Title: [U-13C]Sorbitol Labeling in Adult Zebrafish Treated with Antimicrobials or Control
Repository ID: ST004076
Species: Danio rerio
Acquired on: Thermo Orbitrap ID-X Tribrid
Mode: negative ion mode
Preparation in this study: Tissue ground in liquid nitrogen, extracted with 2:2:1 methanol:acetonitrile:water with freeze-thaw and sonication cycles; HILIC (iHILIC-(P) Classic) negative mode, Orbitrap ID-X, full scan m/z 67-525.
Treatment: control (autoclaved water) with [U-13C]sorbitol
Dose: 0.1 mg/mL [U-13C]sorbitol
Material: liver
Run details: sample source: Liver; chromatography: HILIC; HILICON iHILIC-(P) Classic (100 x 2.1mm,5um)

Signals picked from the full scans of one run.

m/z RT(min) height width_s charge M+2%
120.038 15.56 1.6e4 6 - -
272.926 15.56 3.8e3 5 - -
151.043 15.57 3.2e3 40 - -
101.025 15.58 5.9e3 7 - -
89.025 15.59 1.1e5 4 - -
78.959 15.59 3.7e4 5 - -
141.020 15.59 1.0e4 63 - -
127.015 15.59 3.7e3 8 - -
111.020 15.59 3.0e3 10 - -
174.952 15.60 1.8e4 5 - -
369.000 15.60 3.3e3 10 - -
174.966 15.62 6.6e3 3 - -
89.026 15.64 3.0e3 7 - -
155.002 15.65 9.5e4 40 - -
174.952 15.65 1.6e4 5 - -
182.989 15.66 1.0e5 93 - -
121.031 15.66 4.5e3 9 - -
78.959 15.67 4.6e4 5 - -
180.030 15.67 5.3e3 108 - -
201.027 15.68 5.0e3 6 - -
161.045 15.68 3.1e3 34 - -
125.900 15.69 4.2e4 6 - -
131.035 15.69 5.0e3 61 - -
119.037 15.70 1.1e4 19 - -
256.902 15.70 4.8e3 54 - -
78.959 15.71 5.1e4 4 - -
174.952 15.73 1.8e4 6 - -
243.011 15.73 4.6e3 22 - -
442.017 15.74 5.6e3 8 - -
141.013 15.74 4.0e3 8 - -
78.959 15.75 5.8e4 4 - -
521.983 15.76 6.3e3 11 1 -
113.000 15.77 3.3e3 4 - -
116.072 15.79 6.2e3 4 - -
173.423 15.79 3.2e3 10 - -
123.902 15.80 1.0e5 63 - -
99.007 15.80 4.1e3 3 - -
581.032 15.82 4.4e3 8 1 -
175.024 15.83 8.0e3 7 - -
579.027 15.85 1.1e5 9 1 -
402.995 15.85 1.9e4 9 - -
113.024 15.85 1.8e4 6 - -
175.025 15.85 4.5e3 7 - -
89.025 15.86 1.2e5 4 - -
601.009 15.86 3.3e3 9 - -
289.010 15.87 2.3e4 7 2 -
127.015 15.87 4.4e3 5 - -
123.902 15.88 1.0e5 5 - -
174.952 15.88 1.9e4 10 - -
173.424 15.89 3.0e3 12 - -
87.009 15.90 5.0e3 4 - -
78.959 15.91 4.7e4 11 - -
125.900 15.91 4.2e4 7 - -
174.952 15.93 1.8e4 4 - -
141.013 15.93 3.4e3 6 - -
121.031 15.97 5.4e3 18 - -
125.900 16.00 3.8e4 6 - -
78.959 16.00 3.6e4 2 - -
174.965 16.01 4.9e3 14 - -
118.993 16.02 1.5e4 23 - -
99.008 16.02 3.2e3 2 - -
78.959 16.04 4.0e4 2 - -
113.000 16.04 3.6e3 5 - -
156.001 16.05 3.1e3 21 - -
174.952 16.11 1.9e4 7 - -
174.951 16.11 8.9e3 4 - -
78.959 16.12 3.4e4 10 - -
112.051 16.13 1.0e4 58 - -
156.950 16.16 3.4e3 113 - -
176.935 16.16 3.3e3 17 - -
88.040 16.17 8.0e3 143 - -
121.031 16.17 5.4e3 23 - -
115.040 16.19 3.5e3 7 - -
174.968 16.19 3.2e3 7 - -
201.027 16.20 5.0e3 4 - -
78.959 16.23 2.8e4 11 - -
76.970 16.23 3.9e3 29 - -
176.935 16.24 3.5e3 50 - -
125.900 16.26 4.1e4 14 - -
155.002 16.27 9.1e4 18 - -
99.007 16.28 4.5e3 2 - -
272.926 16.29 3.5e3 3 - -
201.027 16.30 4.3e3 3 - -
118.993 16.35 1.3e4 4 - -
174.952 16.39 1.5e4 7 - -
121.031 16.39 5.5e3 10 - -
125.900 16.40 4.0e4 4 - -
174.952 16.43 1.6e4 2 - -
82.041 16.43 6.1e3 39 - -
115.040 16.43 5.5e3 6 - -
173.424 16.43 3.1e3 14 - -
174.959 16.45 6.6e4 13 - -
119.037 16.45 1.5e4 33 - -
99.008 16.46 4.0e3 3 - -
151.043 16.46 3.4e3 11 - -
243.011 16.46 3.4e3 4 - -
78.959 16.49 2.9e4 7 - -
119.037 16.49 1.2e4 32 - -
87.003 16.49 4.2e3 15 - -
147.030 16.49 3.5e3 51 - -
120.038 16.51 2.1e4 7 - -
94.981 16.52 4.5e4 13 - -
87.009 16.52 4.3e3 9 - -
155.002 16.53 8.0e4 4 - -
101.061 16.53 5.0e3 14 - -
174.952 16.57 1.4e4 5 - -
201.026 16.57 4.7e3 7 - -
78.959 16.58 2.9e4 2 - -
120.038 16.60 1.9e4 8 - -
112.999 16.60 1.0e4 26 - -
174.966 16.60 3.9e3 21 - -
114.936 16.61 4.2e4 104 - -
78.959 16.61 3.0e4 2 - -
125.900 16.62 4.0e4 11 - -
141.020 16.62 8.9e3 42 - -
174.965 16.63 5.0e3 26 - -
174.968 16.66 3.3e3 3 - -
68.996 16.67 4.8e4 21 - -
78.959 16.68 2.8e4 4 - -
121.031 16.68 6.4e3 17 - -
88.004 16.68 3.7e3 15 - -
174.952 16.69 1.3e4 2 - -
112.999 16.70 9.2e3 10 - -
115.040 16.70 3.7e3 7 - -
78.959 16.73 3.5e4 2 - -
83.025 16.74 2.3e4 91 - -
155.002 16.75 9.1e4 54 1 -
174.952 16.76 1.5e4 4 - -
121.031 16.77 6.2e3 6 - -
173.423 16.78 3.1e3 16 - -
68.996 16.79 4.6e4 3 - -
141.020 16.80 9.5e3 19 - -
416.866 16.82 4.1e3 153 - -
182.989 16.83 8.8e4 55 - -
78.959 16.83 2.5e4 2 - -
174.952 16.83 1.6e4 3 - -
114.936 16.84 4.5e4 16 - -
121.031 16.84 5.8e3 7 1 -
75.009 16.85 3.1e3 2 - -
125.900 16.86 3.7e4 5 - -
141.019 16.86 6.2e3 11 - -
78.959 16.87 3.2e4 2 - -
99.008 16.87 3.2e3 2 - -
174.952 16.88 1.5e4 4 - -
82.041 16.91 3.3e3 4 - -
78.959 16.92 2.4e4 5 - -
120.038 16.92 2.1e4 17 - -
151.043 16.93 3.6e3 56 - -
112.999 16.95 8.7e3 4 - -
121.031 16.95 6.8e3 20 - -
174.952 16.96 1.5e4 4 - -
78.959 16.97 2.7e4 11 - -
201.026 16.99 5.6e3 4 - -
99.007 17.03 6.3e3 4 - -
125.900 17.05 3.7e4 4 - -
106.041 17.05 3.1e3 11 - -
78.959 17.07 2.7e4 2 - -
120.038 17.07 1.9e4 7 - -
113.000 17.07 4.5e3 4 - -
272.926 17.08 3.5e3 3 - -
82.041 17.10 3.1e3 4 - -
78.959 17.11 3.2e4 3 - -
120.038 17.11 1.8e4 4 - -
123.902 17.12 1.0e5 21 - -
87.009 17.12 3.7e3 5 - -
173.423 17.12 3.0e3 7 - -
112.051 17.13 1.0e4 59 1 -
76.970 17.13 3.5e3 17 - -
121.029 17.16 6.1e3 57 - -
78.959 17.18 2.6e4 5 - -
174.952 17.18 1.3e4 2 - -
201.027 17.19 3.3e3 5 - -
141.020 17.20 9.5e3 47 - -
135.030 17.20 3.0e3 4 - -
94.981 17.21 3.9e4 4 - -
120.038 17.21 2.0e4 14 1 -
248.975 17.23 3.5e3 10 - -
174.968 17.23 3.0e3 17 - -
125.900 17.24 4.3e4 25 - -
112.052 17.24 1.0e4 2 - -
115.040 17.26 3.5e3 7 - -
125.900 17.29 2.9e4 6 - -
78.959 17.30 2.9e4 5 - -
121.031 17.30 6.8e3 10 - -
99.008 17.30 5.0e3 3 - -
174.951 17.31 6.9e3 7 - -
78.959 17.32 2.6e4 2 - -
82.041 17.32 3.3e3 8 - -
174.952 17.35 1.4e4 8 - -
78.959 17.36 2.8e4 5 - -
87.004 17.36 3.5e3 5 - -
114.936 17.38 5.3e4 28 1 -
123.902 17.39 1.0e5 18 - -
125.900 17.41 3.9e4 9 - -
121.031 17.41 8.0e3 8 - -
78.959 17.46 2.6e4 3 - -
99.007 17.46 5.5e3 5 - -
174.959 17.47 4.7e4 76 - -
103.040 17.47 1.8e4 4 - -
121.031 17.48 7.3e3 12 - -
68.996 17.50 4.7e4 41 - -
118.993 17.50 1.4e4 12 - -
120.038 17.51 2.0e4 11 - -
196.976 17.52 6.2e3 11 - -
123.902 17.53 9.5e4 4 - -
125.900 17.53 3.3e4 5 - -
78.959 17.53 2.6e4 7 - -
174.952 17.53 1.4e4 5 - -
117.020 17.53 5.3e3 4 - -
125.900 17.55 4.0e4 2 - -
112.052 17.55 6.8e3 7 - -
147.030 17.56 4.2e3 18 - -
243.011 17.56 3.4e3 8 - -
120.038 17.57 1.8e4 7 - -
173.424 17.57 3.1e3 13 - -
78.959 17.59 2.6e4 6 - -
201.027 17.61 4.2e3 8 - -
115.041 17.61 3.1e3 7 - -
174.952 17.63 1.4e4 6 - -
99.008 17.64 4.0e3 2 - -
155.002 17.68 9.2e4 112 - -
125.900 17.70 3.3e4 4 - -
78.959 17.70 2.6e4 3 - -
141.020 17.71 8.6e3 45 1 -
106.041 17.71 3.1e3 2 - -
78.959 17.72 1.6e4 4 - -
78.959 17.75 2.5e4 2 - -
87.009 17.75 4.5e3 3 - -
173.423 17.75 3.0e3 22 - -
112.051 17.78 1.1e4 104 - -
321.065 17.81 3.2e3 10 1 -
120.038 17.83 1.9e4 11 1 -
121.031 17.83 7.7e3 21 - -
302.051 17.83 5.3e3 10 1 -
320.062 17.84 3.1e4 9 - -
115.040 17.84 4.1e3 5 - -
78.959 17.85 2.9e4 11 - -
112.999 17.85 9.5e3 15 - -
496.026 17.85 3.7e3 11 - -
124.041 17.85 3.4e3 10 - -
125.900 17.87 3.7e4 7 - -
174.952 17.87 1.3e4 8 - -
248.975 17.89 3.1e3 5 - -
125.900 17.93 4.2e4 4 - -
174.952 17.93 1.4e4 11 - -
147.030 17.93 3.6e3 26 - -
173.424 17.94 3.1e3 13 - -
78.959 17.95 2.7e4 2 - -
201.027 17.96 3.5e3 5 - -
112.052 17.97 5.6e3 7 - -
141.019 18.04 7.8e3 6 - -
283.266 18.04 3.9e3 7 - -
110.024 18.04 3.5e3 33 - -
248.974 18.07 3.3e3 7 - -
114.019 18.09 3.2e3 43 - -
106.041 18.10 4.1e3 6 - -
78.959 18.11 2.9e4 6 - -
173.424 18.14 3.1e3 10 - -
120.038 18.18 2.0e4 16 - -
234.923 18.18 3.8e3 51 - -
141.020 18.19 8.2e3 40 - -
174.952 18.20 1.2e4 6 - -
96.970 18.21 2.1e4 43 - -
121.031 18.21 7.5e3 4 - -
243.011 18.21 3.7e3 11 - -
68.996 18.22 5.0e4 30 - -
99.007 18.23 5.2e3 2 - -
141.021 18.26 5.4e3 3 - -
78.959 18.27 2.6e4 7 - -
120.038 18.27 2.0e4 4 - -
141.020 18.27 7.5e3 43 - -
82.041 18.27 4.9e3 5 - -
118.993 18.29 1.6e4 33 - -
121.031 18.30 7.2e3 20 - -
129.056 18.31 3.3e3 5 - -
125.900 18.33 3.9e4 12 - -
87.009 18.35 4.8e3 5 - -
128.036 18.35 3.7e3 4 - -
147.030 18.35 3.5e3 18 - -
174.952 18.37 1.3e4 5 - -
505.979 18.39 4.1e3 8 - -
99.007 18.40 4.5e3 7 - -
173.423 18.40 3.0e3 11 - -
147.030 18.42 3.3e3 6 - -
114.936 18.45 5.4e4 86 - -
125.900 18.45 4.0e4 5 - -
82.041 18.45 3.0e3 2 - -
118.993 18.49 1.5e4 14 - -
119.032 18.49 3.2e3 3 - -
121.031 18.53 8.6e3 6 - -
78.959 18.54 2.5e4 4 - -
124.040 18.54 6.3e3 45 1 -
125.900 18.55 3.6e4 4 - -
120.038 18.55 1.8e4 10 - -
174.952 18.56 1.5e4 6 - -
83.025 18.57 2.3e4 4 - -
260.873 18.57 1.1e4 10 - -
141.020 18.57 8.7e3 14 - -
78.959 18.58 2.4e4 3 - -
414.856 18.58 7.8e3 11 - -
590.820 18.58 3.3e3 11 - -
125.900 18.59 3.2e4 3 - -
436.838 18.59 6.9e3 12 - -
68.996 18.61 3.6e4 5 - -
238.899 18.62 4.3e3 8 - -
131.036 18.63 3.3e3 8 - -
73.029 18.64 2.7e4 40 1 -
78.959 18.71 2.5e4 5 - -
88.004 18.71 3.0e3 2 - -
99.007 18.73 5.6e3 4 - -
157.124 18.73 4.6e3 6 - -
121.031 18.76 7.0e3 7 - -
151.043 18.76 3.2e3 7 - -
125.900 18.77 4.2e4 9 - -
118.993 18.77 1.8e4 17 - -
174.952 18.77 1.5e4 7 - -
119.032 18.77 4.0e3 4 - -
174.951 18.79 5.0e3 8 - -
78.959 18.80 2.5e4 7 - -
174.952 18.82 1.5e4 3 - -
119.032 18.82 3.8e3 3 - -
120.038 18.83 1.9e4 10 - -
130.087 18.85 2.1e4 51 - -
174.952 18.89 1.3e4 9 - -
125.900 18.91 4.1e4 3 - -
118.993 18.92 1.5e4 7 - -
234.925 18.92 3.2e3 11 - -
180.031 18.93 4.8e3 6 - -
174.961 18.96 3.6e4 105 - -
121.032 18.98 4.6e3 4 - -
147.030 18.98 3.7e3 21 - -
82.041 19.01 3.3e3 5 - -
125.900 19.04 3.8e4 10 - -
78.959 19.04 2.4e4 4 - -
141.020 19.04 8.4e3 28 - -
174.952 19.05 1.7e4 5 - -
88.041 19.05 3.3e3 4 - -
121.031 19.06 1.1e4 8 1 -
99.007 19.06 5.0e3 6 - -
141.013 19.06 3.1e3 5 - -
120.038 19.07 2.1e4 14 - -
270.103 19.08 3.0e3 4 - -
173.423 19.11 3.0e3 13 - -
121.031 19.15 8.2e3 8 - -
115.041 19.16 3.4e3 7 - -
125.900 19.17 3.9e4 6 - -
78.959 19.17 2.8e4 15 - -
141.020 19.17 6.6e3 24 - -
68.996 19.18 4.7e4 3 - -
180.031 19.20 3.1e3 4 - -
141.020 19.22 8.3e3 18 - -
125.900 19.23 4.2e4 5 1 -
174.952 19.28 1.2e4 7 - -
120.038 19.29 1.6e4 5 - -
112.999 19.32 6.0e3 1 - -
82.041 19.33 4.0e3 7 - -
174.960 19.35 3.5e4 16 - -
111.020 19.35 3.4e3 6 - -
78.959 19.37 2.2e4 5 - -
87.009 19.37 4.6e3 5 - -
248.975 19.40 3.5e3 17 - -
